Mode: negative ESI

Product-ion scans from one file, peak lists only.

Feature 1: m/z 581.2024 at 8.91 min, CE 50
(118.043,5)
(119.051,14)
(163.040,86)
(180.044,16)
(195.068,20)
(210.054,5)
(225.077,37)
(533.183,4)
(581.204,100)

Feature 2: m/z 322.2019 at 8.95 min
(322.202,100)

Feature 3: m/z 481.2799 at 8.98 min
(481.280,100)

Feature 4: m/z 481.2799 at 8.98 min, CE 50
(44.997,100)

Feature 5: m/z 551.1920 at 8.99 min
(551.192,100)

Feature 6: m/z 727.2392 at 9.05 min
(727.240,100)

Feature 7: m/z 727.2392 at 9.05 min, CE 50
(119.050,20)
(163.040,100)
(164.043,8)
(317.102,11)
(563.192,42)
(564.197,14)
(727.239,57)

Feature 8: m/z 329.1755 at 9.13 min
(329.175,100)

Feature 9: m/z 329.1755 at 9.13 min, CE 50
(227.144,1)
(243.176,2)
(329.176,100)

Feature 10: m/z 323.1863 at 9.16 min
(323.186,100)

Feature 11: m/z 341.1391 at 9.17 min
(341.139,100)

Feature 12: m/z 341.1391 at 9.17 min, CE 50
(269.118,25)
(341.139,100)
